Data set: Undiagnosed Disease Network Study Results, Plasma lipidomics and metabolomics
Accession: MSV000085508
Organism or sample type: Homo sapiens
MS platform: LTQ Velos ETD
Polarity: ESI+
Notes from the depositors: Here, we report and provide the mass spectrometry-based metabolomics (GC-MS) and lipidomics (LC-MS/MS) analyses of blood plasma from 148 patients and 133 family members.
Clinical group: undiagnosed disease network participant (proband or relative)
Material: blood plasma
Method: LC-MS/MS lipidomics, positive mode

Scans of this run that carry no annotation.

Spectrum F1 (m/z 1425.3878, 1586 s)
intense: m/z 359.0277, 355.0688, 341.0168, 299.0614, 281.0507, 266.9984, 225.0424, 221.0840, 207.0319, 149.0446, 147.0653
moderate: m/z 415.0362, 342.0174, 285.0093

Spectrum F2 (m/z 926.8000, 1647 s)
intense: m/z 909.6777, 605.4442, 604.4636, 603.4492, 578.4686
moderate: m/z 908.6860, 629.4761, 627.4366, 626.4518, 625.4222, 624.4208, 579.4594, 577.4886
faint: m/z 628.4432

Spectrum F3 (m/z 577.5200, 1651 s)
intense: m/z 265.2500, 239.2128
moderate: m/z 503.4443, 321.2696, 320.2463, 319.2729, 313.2530, 264.2565, 263.2164, 247.2142, 149.1074, 137.0393, 135.0408, 123.0373

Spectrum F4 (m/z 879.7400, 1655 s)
intense: m/z 879.7338, 623.4993, 597.4965
moderate: m/z 599.5226
faint: m/z 861.7272, 624.5033, 605.5677, 604.6101, 601.5423, 580.5960, 579.5475, 578.5346, 577.5587, 575.5275

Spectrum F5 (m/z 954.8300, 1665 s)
intense: m/z 937.7065, 936.7322, 654.4905
moderate: m/z 680.5026, 671.5074, 655.5060, 653.4870, 652.4681, 605.4683, 604.4646, 603.4689, 579.4760, 578.4686, 577.4758

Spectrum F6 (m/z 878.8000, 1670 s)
intense: m/z 605.5250, 604.5662, 579.5107, 578.5657
moderate: m/z 861.7649, 603.5722, 577.5674
faint: m/z 860.9091

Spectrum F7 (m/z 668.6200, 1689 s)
intense: m/z 371.4225, 370.3979, 369.4113
faint: m/z 651.6027

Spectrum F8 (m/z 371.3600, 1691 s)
intense: m/z 288.2104, 274.2339, 260.1833, 259.1791, 258.2047, 245.1956, 244.1786, 243.1640, 234.1473, 216.1278, 190.0726, 162.1053, 149.0602, 135.0057

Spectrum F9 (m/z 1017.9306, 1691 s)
intense: m/z 649.5505, 369.3011
moderate: m/z 647.5212
faint: m/z 737.7195, 729.6232, 565.4337, 493.4340, 287.2424, 259.1640, 243.1595

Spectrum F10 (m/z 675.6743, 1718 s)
intense: m/z 369.3513, 307.2349, 306.2541, 305.2204
faint: m/z 619.4201, 407.2536, 370.2751, 161.1988

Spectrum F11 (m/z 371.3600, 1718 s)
intense: m/z 288.2866, 274.2558, 260.2447, 259.2738, 258.2539, 245.2313, 244.2292, 243.1807, 234.2397, 230.2006, 216.1435, 162.0950, 161.0665, 135.0447

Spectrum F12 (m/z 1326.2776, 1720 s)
intense: m/z 1303.5573, 1296.0096, 1295.0581, 1268.9146, 1266.7589, 1217.2335
moderate: m/z 1308.8922, 1292.7312, 675.5127
faint: m/z 1306.8582, 1267.5741, 674.5869

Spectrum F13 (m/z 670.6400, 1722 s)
intense: m/z 371.3167, 303.2973
moderate: m/z 370.4083
faint: m/z 663.8809, 653.6999, 652.4694, 643.4177, 634.8768, 626.5880, 624.7070, 601.1171, 417.0251, 391.3248, 175.9172

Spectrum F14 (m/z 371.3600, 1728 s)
intense: m/z 288.2315, 260.2065, 259.2025, 258.2016, 245.1842, 244.1616, 234.2003, 216.1295, 176.0567, 162.0831, 161.0744, 149.0442, 148.0304, 135.0153

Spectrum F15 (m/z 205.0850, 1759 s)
intense: m/z 205.0882, 149.1323, 121.1010, 105.0732, 104.0703

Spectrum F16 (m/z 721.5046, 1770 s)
intense: m/z 704.7697, 703.6473, 691.5997, 661.2594, 636.4180, 597.5471, 589.4069, 580.3499, 353.2811, 277.2086
moderate: m/z 702.6022, 605.3773, 557.7495, 329.3817

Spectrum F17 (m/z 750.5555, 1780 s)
intense: m/z 663.3898
moderate: m/z 692.4392, 626.5783
faint: m/z 733.3146, 732.6091, 731.5993, 707.4908, 690.4883, 675.3597, 665.3458, 607.3947, 604.5868, 552.4401, 303.2033

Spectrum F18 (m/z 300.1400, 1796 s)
intense: m/z 283.2503, 245.0971, 174.1780
moderate: m/z 282.1234, 265.0948, 215.0205
faint: m/z 205.9617, 168.0863

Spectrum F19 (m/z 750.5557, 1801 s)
intense: m/z 663.3737, 626.4343
moderate: m/z 732.4866, 665.6223, 607.4639
faint: m/z 733.4744, 714.7557, 692.4783, 690.6080, 689.6383, 669.1786, 664.6149, 635.0822, 390.2185

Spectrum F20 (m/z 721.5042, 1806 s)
intense: m/z 704.4995, 703.6869, 702.5775, 635.9669, 597.4003, 353.1963, 352.2183, 351.2313
moderate: m/z 663.2059, 636.9851, 605.7856, 595.2436, 594.2783, 577.3939

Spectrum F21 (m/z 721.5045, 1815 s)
intense: m/z 609.9078, 537.6367, 496.6052, 418.2059, 376.0439, 372.3394, 328.7390, 184.0736

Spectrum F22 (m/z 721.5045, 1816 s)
intense: m/z 704.4930, 703.6856, 663.3708, 661.5157, 660.4805, 636.9413, 597.6329, 505.4041, 397.3299
moderate: m/z 636.2953, 623.5293, 353.2233, 351.3174, 325.1746

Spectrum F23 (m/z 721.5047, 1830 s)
intense: m/z 703.5041, 702.5382, 664.5409, 663.4795, 661.4373, 636.7541, 605.4316, 597.5079, 595.2461, 467.5116, 453.8668, 397.2848, 353.2847, 352.2647

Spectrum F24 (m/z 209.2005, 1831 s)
intense: m/z 190.9761, 167.1499, 148.9720, 139.0682
moderate: m/z 182.1886
faint: m/z 191.8365, 182.8745, 168.1324, 152.1987, 110.1300

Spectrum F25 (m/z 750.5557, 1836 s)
intense: m/z 692.4743, 663.4806
moderate: m/z 626.4761, 607.3380
faint: m/z 733.6729, 732.7581, 723.7803, 715.7872, 705.9370, 704.8267, 693.2744, 492.8452, 390.2164, 309.1790

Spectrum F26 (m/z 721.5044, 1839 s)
intense: m/z 703.6477, 702.7237, 663.2866, 661.5916, 639.2397, 636.8801, 636.2560, 614.8470, 597.5861, 397.3611
moderate: m/z 679.7786, 642.7231, 602.9600, 594.3149

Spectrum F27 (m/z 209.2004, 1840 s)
intense: m/z 191.0076, 167.0052, 149.0016, 139.0831
faint: m/z 166.0349, 163.0293, 153.0972, 152.1321, 149.8158, 124.0256, 110.1310

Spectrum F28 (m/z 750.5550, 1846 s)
intense: m/z 663.4928
moderate: m/z 732.6862, 692.4920, 626.6694, 607.3331
faint: m/z 733.5888, 712.5522, 691.3134, 690.5554, 689.8018, 665.1816, 633.9184, 439.1191, 308.3717

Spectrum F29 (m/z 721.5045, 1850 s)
intense: m/z 704.6231, 703.6021, 685.2418, 684.2267, 663.4756, 636.5485, 605.9893, 602.6822, 595.2967, 577.7191, 533.4021, 482.6556, 397.2093, 352.1879

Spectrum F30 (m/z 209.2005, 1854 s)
intense: m/z 190.9895, 182.2054, 166.9226, 148.9451, 138.9961
moderate: m/z 100.1238
faint: m/z 192.0224, 168.0374, 165.9404, 153.0587, 152.0546, 135.9330, 121.9133, 110.1283

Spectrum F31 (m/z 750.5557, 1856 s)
intense: m/z 663.3705
moderate: m/z 733.2384, 692.3736, 626.5350, 607.2585
faint: m/z 715.5864, 705.8515, 693.2161, 665.8447, 665.2390, 634.2729, 614.8101, 609.4570, 470.2741

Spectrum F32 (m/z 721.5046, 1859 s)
intense: m/z 704.6032, 703.5839, 702.5666, 663.5781, 662.8637, 661.5230, 639.2546, 636.7556, 624.3381, 605.4261, 602.8267, 597.6299, 397.3679
moderate: m/z 604.3648

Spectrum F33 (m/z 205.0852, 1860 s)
intense: m/z 205.0871, 104.0704
moderate: m/z 177.1966, 176.9075, 152.8667, 121.9607, 121.9543, 117.0051, 105.0735, 100.9771

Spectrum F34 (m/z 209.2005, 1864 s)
intense: m/z 191.0727, 182.2161, 167.0514, 148.9425
moderate: m/z 139.1570
faint: m/z 166.0906, 153.1800, 152.1927

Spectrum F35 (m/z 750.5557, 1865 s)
intense: m/z 663.3209
moderate: m/z 692.4898, 626.4582, 607.3975
faint: m/z 732.6332, 715.5060, 714.3775, 707.1541, 693.5885, 691.7314, 690.2809, 664.4891, 633.2737, 390.4299

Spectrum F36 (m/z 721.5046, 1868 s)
intense: m/z 721.5040
moderate: m/z 703.5580, 636.3686
faint: m/z 686.4451, 664.6594, 663.2925, 661.5324, 639.1363, 604.9194, 603.0516, 597.5350, 595.3469, 469.2522, 397.4558

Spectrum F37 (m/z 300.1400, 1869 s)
intense: m/z 283.1633, 245.1655, 240.1623, 185.9220
moderate: m/z 242.0295, 241.2393, 215.9926, 193.0967, 164.0224
faint: m/z 215.0553

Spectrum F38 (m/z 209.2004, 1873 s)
intense: m/z 191.0156, 182.0950, 166.9508, 149.0278
moderate: m/z 139.1092, 100.1318
faint: m/z 167.8974, 152.1426, 110.1122

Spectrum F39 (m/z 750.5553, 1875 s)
intense: m/z 663.5042
moderate: m/z 732.5809, 692.6041, 626.5671, 607.3754
faint: m/z 715.1341, 697.6060, 689.9540, 688.3564, 666.1353, 665.1296, 651.1363, 507.5220, 408.9029

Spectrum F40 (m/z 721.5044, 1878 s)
intense: m/z 704.5407, 703.7805, 702.5976, 685.5967, 663.8511, 663.1017, 661.3735, 636.1080, 602.9514, 597.4564, 595.2047, 465.2398, 397.2249
moderate: m/z 604.9681

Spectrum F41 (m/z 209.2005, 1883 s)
intense: m/z 190.9828, 182.1631, 166.9776, 148.9704, 138.9940
moderate: m/z 100.1134
faint: m/z 192.1347, 152.1621

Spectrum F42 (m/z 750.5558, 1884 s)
intense: m/z 663.3909
moderate: m/z 692.4782, 607.3926
faint: m/z 733.6500, 732.6687, 715.4817, 707.7958, 691.2230, 665.1271, 626.5793, 614.8650, 557.0467, 526.6743, 390.3820

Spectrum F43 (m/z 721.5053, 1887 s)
intense: m/z 703.6174, 702.7289, 664.4974, 663.1530, 661.9069, 660.9861, 639.4916, 637.0836, 636.4205, 595.3729
moderate: m/z 604.8470, 465.4085, 397.2493, 185.1986

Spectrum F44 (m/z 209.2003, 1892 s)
intense: m/z 190.9326, 182.1114, 166.8661, 148.9088, 138.9883
faint: m/z 167.8918, 153.1790, 152.0217, 140.0888, 100.1162, 83.1183

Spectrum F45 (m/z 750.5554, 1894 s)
intense: m/z 663.5183
moderate: m/z 692.4415, 662.9036, 626.5746, 607.2474
faint: m/z 733.4202, 732.6075, 715.6404, 705.6285, 693.3378, 689.8868, 665.7458, 398.1962, 364.3602

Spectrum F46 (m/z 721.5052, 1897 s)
intense: m/z 704.4538, 703.3508, 685.5098, 663.3799, 662.2328, 661.3455, 636.3111, 453.1830, 397.3446
moderate: m/z 675.4838, 597.2472, 595.4118, 493.3867, 475.2800

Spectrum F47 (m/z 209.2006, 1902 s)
intense: m/z 190.9414, 182.1665, 167.0680, 149.0494, 139.0938
moderate: m/z 100.1203
faint: m/z 192.0599, 167.9163, 153.1749, 152.0925, 150.1777, 139.8544, 122.0623

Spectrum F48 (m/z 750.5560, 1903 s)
intense: m/z 663.4768
moderate: m/z 732.7731, 692.4425, 690.4117, 607.3995
faint: m/z 722.8115, 714.6782, 669.2134, 665.2183, 652.4568, 633.8678, 626.6092, 611.4494, 354.2784

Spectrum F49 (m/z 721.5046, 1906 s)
intense: m/z 704.5234, 703.4940, 699.7745, 663.3615, 660.6559, 636.2034, 597.7318, 595.3853, 577.4975, 443.1865, 184.2134
moderate: m/z 702.6472, 605.1545, 439.4338

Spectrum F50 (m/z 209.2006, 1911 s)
intense: m/z 191.0916, 182.1075, 166.9308, 148.8980, 138.9916
moderate: m/z 100.0442
faint: m/z 167.9431, 166.1787, 153.1165, 152.1306, 149.9320, 126.0306

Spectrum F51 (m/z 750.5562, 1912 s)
intense: m/z 663.4384
moderate: m/z 733.4150, 692.4732, 664.6524, 607.3527
faint: m/z 732.6527, 691.3735, 690.5827, 667.8987, 662.7875, 634.9625, 632.8683, 626.5226, 603.5348

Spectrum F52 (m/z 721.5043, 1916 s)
intense: m/z 704.8547, 703.5038, 702.6613, 673.9434, 663.4434, 639.0832, 636.3472, 635.5727, 605.1586, 597.5591, 397.2206
moderate: m/z 714.4664, 594.5753, 442.2442

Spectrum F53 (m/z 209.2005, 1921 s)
intense: m/z 190.9505, 182.1975, 166.9969, 148.9577, 139.1392
faint: m/z 192.1523, 168.0153, 136.1087

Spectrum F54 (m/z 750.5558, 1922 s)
intense: m/z 663.4346
moderate: m/z 692.4952, 607.2888
faint: m/z 733.6745, 732.6298, 715.6072, 704.6049, 691.6188, 690.5209, 665.9630, 631.1865, 626.6207, 561.2830, 503.2421

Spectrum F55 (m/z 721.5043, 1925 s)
intense: m/z 704.4484, 703.4650, 702.5418, 685.9047, 664.2639, 663.4163, 661.6713, 636.2776, 595.4262, 397.2597, 284.2876
moderate: m/z 660.6418, 647.5008, 597.4704

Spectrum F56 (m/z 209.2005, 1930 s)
intense: m/z 191.0120, 182.1665, 166.9319, 148.9762, 139.0887
faint: m/z 153.1836, 110.1359

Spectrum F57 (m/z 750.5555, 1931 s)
intense: m/z 663.4939
moderate: m/z 692.4101, 607.3138
faint: m/z 742.8438, 733.6224, 732.5754, 715.7141, 691.2943, 690.4743, 668.2196, 664.6965, 634.9349, 634.1368, 626.7486

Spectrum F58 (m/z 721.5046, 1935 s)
intense: m/z 704.5641, 703.6992, 685.4644, 663.4276, 661.6254, 639.2601, 636.5261, 597.4620, 397.3737
moderate: m/z 702.6413, 662.7238, 594.4903, 580.4750, 467.0626

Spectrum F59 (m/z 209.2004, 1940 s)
intense: m/z 190.8818, 167.0482, 148.9776, 139.0404
faint: m/z 191.9297, 167.9251, 153.1857, 152.1050, 110.0387

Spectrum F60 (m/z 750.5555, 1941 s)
intense: m/z 663.4594
moderate: m/z 692.6185, 607.4106
faint: m/z 732.3558, 730.5382, 715.4745, 690.1680, 668.8985, 665.4749, 635.2850, 634.6446, 632.2457, 626.6722, 606.3813

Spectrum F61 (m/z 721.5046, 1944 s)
intense: m/z 703.6317, 702.5445, 663.8124, 636.3231, 603.0889, 397.2382
moderate: m/z 704.5586, 685.9594, 647.0407, 640.3462, 595.2964, 594.4580, 527.4918, 442.2951

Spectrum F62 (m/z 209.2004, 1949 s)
intense: m/z 190.9771, 182.1826, 166.9572, 148.9684
moderate: m/z 139.0973
faint: m/z 153.1165, 151.1142, 83.0976

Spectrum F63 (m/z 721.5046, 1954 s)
intense: m/z 703.4214, 636.2996, 485.0423
moderate: m/z 704.2936, 677.6056, 663.4891, 662.8566, 661.6133, 660.9531, 597.6419, 595.3834, 447.0406, 443.2914, 397.2830

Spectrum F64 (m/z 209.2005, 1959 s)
intense: m/z 190.9733, 182.1469, 166.9563, 148.9564, 139.0695
moderate: m/z 100.1320
faint: m/z 167.8636, 153.1431, 152.0853, 140.1224, 135.0912, 110.1189

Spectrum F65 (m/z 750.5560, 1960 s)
intense: m/z 663.4554
moderate: m/z 692.5188
faint: m/z 733.5601, 732.6018, 715.6229, 707.7044, 690.1627, 665.4733, 662.1179, 634.8605, 626.6450, 607.5001, 521.1255, 466.1142

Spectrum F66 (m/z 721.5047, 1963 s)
intense: m/z 703.7000, 703.0852, 663.4849, 661.7280, 639.2859, 636.9620, 636.3318, 597.6094, 595.2827, 441.3010
moderate: m/z 685.7950, 580.3703, 423.3344, 397.3035

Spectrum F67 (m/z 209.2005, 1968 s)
intense: m/z 190.9599, 166.9829, 148.9221, 139.0098
moderate: m/z 182.0996, 100.1361
faint: m/z 192.0945, 167.9184, 153.1491, 109.9930

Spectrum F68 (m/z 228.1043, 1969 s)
intense: m/z 187.1815, 170.0599, 168.0243
moderate: m/z 211.0463, 210.0594, 200.2353, 192.8764, 169.1188, 142.1336, 126.0850, 87.0988
faint: m/z 171.8355, 140.1765, 129.8537

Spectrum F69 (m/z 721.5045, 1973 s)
intense: m/z 703.8981, 702.7410, 663.7214, 663.0436, 636.2107, 538.2513
moderate: m/z 712.2812, 661.5705, 623.4601, 585.3108, 580.4665, 443.3929, 397.3813, 352.2408

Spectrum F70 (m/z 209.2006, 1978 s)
intense: m/z 191.0009, 182.1701, 166.9719, 148.9803, 139.0710
moderate: m/z 100.1159
faint: m/z 192.0257, 180.8960, 167.9187, 153.1009, 140.1552, 136.0402, 68.9821

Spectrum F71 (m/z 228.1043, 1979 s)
intense: m/z 210.1534, 186.9111, 185.0735, 168.0264
moderate: m/z 181.9559, 170.0319, 167.1526, 164.9458, 112.0060
faint: m/z 185.9633, 158.0087, 141.0111, 128.0896, 58.0810

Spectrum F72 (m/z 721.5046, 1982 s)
intense: m/z 704.4019, 703.3008, 685.6192, 678.0973, 663.5372, 661.3478, 636.3414, 442.4367, 397.2564
moderate: m/z 660.5618, 637.1404, 604.9301, 372.3257, 352.2584

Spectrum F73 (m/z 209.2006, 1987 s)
intense: m/z 191.1469, 182.1535, 166.9890, 148.9777
moderate: m/z 139.0708
faint: m/z 167.9650, 166.1791, 153.1274, 135.1276

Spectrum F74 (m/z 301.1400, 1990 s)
intense: m/z 255.8073, 245.2674, 241.0102, 240.2270, 227.1111, 215.7710, 215.0754, 189.0263
moderate: m/z 266.2874, 259.1425, 242.1778, 230.0511, 177.0877, 104.9546

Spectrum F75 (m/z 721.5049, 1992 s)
intense: m/z 703.7994, 702.7856, 662.3519, 661.4559, 639.2781, 636.7279, 622.7289, 604.2426, 581.2264, 577.1158, 443.1474, 442.2357, 397.3365, 353.2711

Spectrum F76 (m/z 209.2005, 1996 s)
intense: m/z 191.0721, 182.1631, 167.0451, 148.9597, 139.0421
faint: m/z 168.0397, 153.1394, 150.9548, 100.1107

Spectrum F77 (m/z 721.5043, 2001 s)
intense: m/z 704.4965, 703.6016, 702.5578, 663.5931, 661.5251, 636.3126, 597.5085, 397.2505
moderate: m/z 662.5668, 660.3497, 605.9932, 595.3801, 594.4935, 518.8464

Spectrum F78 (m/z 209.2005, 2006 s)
intense: m/z 191.0038, 182.1731, 166.9070, 148.9663, 139.0167
moderate: m/z 100.0685
faint: m/z 153.0985, 152.0906

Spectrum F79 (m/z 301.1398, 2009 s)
intense: m/z 283.2700, 272.1722, 245.0692, 240.1297
moderate: m/z 266.0862, 241.0094, 225.1763, 217.1140, 202.1738, 173.1764
faint: m/z 284.0752, 259.9422, 256.1698, 187.0692

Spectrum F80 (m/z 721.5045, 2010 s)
intense: m/z 721.5034
moderate: m/z 663.3578
faint: m/z 703.7319, 702.9633, 662.4639, 661.2617, 636.4243, 617.5526, 605.5361, 596.5858, 595.3694, 580.3526, 397.2899, 353.2402

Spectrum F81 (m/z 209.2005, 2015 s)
intense: m/z 190.9569, 182.1978, 167.1343, 148.9706, 139.0529
faint: m/z 191.8961, 180.9775, 164.0825, 151.9028, 140.0919, 138.0176, 110.1161, 100.1183, 69.0494

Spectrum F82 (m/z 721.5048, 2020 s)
intense: m/z 704.4288, 703.3929, 663.3419, 661.3583, 660.6743, 636.4850, 603.8308, 595.0045, 581.3884, 579.0587, 397.2430
moderate: m/z 639.5957, 546.0689, 466.1098

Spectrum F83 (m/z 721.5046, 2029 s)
intense: m/z 703.5375, 702.4628, 676.8031, 663.5399, 662.9184, 661.5325, 658.2477, 636.5270, 635.8823, 595.4221, 443.2030, 397.2739
moderate: m/z 660.9256, 605.0109

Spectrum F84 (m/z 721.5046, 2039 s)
intense: m/z 703.6268, 663.4440, 661.4276, 636.3141
moderate: m/z 704.4952, 702.6516, 685.6462, 677.8193, 637.2523, 605.0089, 603.2959, 595.5012, 594.4827, 397.3687

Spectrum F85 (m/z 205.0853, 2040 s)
intense: m/z 205.0860, 104.0702
moderate: m/z 119.0755, 105.0741, 92.9140

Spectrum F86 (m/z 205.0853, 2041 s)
intense: m/z 149.0722, 104.0515
moderate: m/z 163.9501, 105.0577
faint: m/z 188.1331, 187.2188, 176.9009, 146.9907, 144.9654, 123.0155, 122.1505

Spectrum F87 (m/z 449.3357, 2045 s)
intense: m/z 432.2290, 431.1897, 392.3886, 391.1349, 389.1828, 364.1825, 328.9725, 254.8356
moderate: m/z 366.9507, 334.1329, 306.0468, 273.1420, 249.2054, 179.1283
